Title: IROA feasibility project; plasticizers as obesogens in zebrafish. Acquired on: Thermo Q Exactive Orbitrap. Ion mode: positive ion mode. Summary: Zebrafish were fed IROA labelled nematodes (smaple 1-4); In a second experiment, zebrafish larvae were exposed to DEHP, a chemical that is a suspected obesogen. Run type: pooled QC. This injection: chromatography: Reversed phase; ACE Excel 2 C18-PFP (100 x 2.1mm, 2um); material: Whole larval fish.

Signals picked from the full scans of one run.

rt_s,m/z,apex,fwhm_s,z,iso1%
110,237.010,1.4e5,4,-,-
110,140.986,8.7e4,6,-,-
110,218.085,7.9e4,4,-,-
110,230.097,7.0e4,2,-,-
110,393.981,6.9e4,2,-,-
110,430.490,5.8e4,2,-,-
110,90.017,5.2e4,1,-,-
110,427.981,5.1e4,3,-,-
110,214.507,3.2e4,4,-,-
111,147.509,1.5e5,8,-,-
111,214.515,7.2e4,4,-,-
111,70.000,5.0e4,2,-,-
111,314.040,2.7e5,4,-,-
111,179.999,1.1e5,5,-,-
111,102.034,1.1e5,1,-,-
111,415.039,6.9e4,2,-,-
111,198.051,5.7e4,3,-,-
111,205.018,5.5e4,5,-,-
111,522.030,5.2e4,2,-,-
111,272.972,5.1e4,3,-,-
111,419.083,4.7e4,2,-,-
111,204.019,3.1e5,5,2,30
111,223.003,1.2e5,3,-,-
111,115.994,9.2e4,3,-,-
111,144.494,5.7e4,3,-,-
111,92.991,4.3e4,2,-,-
111,227.060,4.1e4,2,-,-
111,137.009,9.9e4,4,-,-
111,166.527,9.2e4,2,-,-
111,139.517,8.5e4,7,-,-
111,209.975,6.8e4,1,-,-
111,196.991,6.3e4,2,-,-
111,84.020,5.7e4,1,-,-
111,334.981,5.7e4,3,-,-
111,520.984,4.3e4,7,-,-
111,181.997,4.2e4,2,-,-
111,285.521,4.0e4,2,-,-
111,236.998,1.8e5,7,-,-
111,219.966,5.5e4,5,-,-
111,434.997,4.9e4,2,-,-
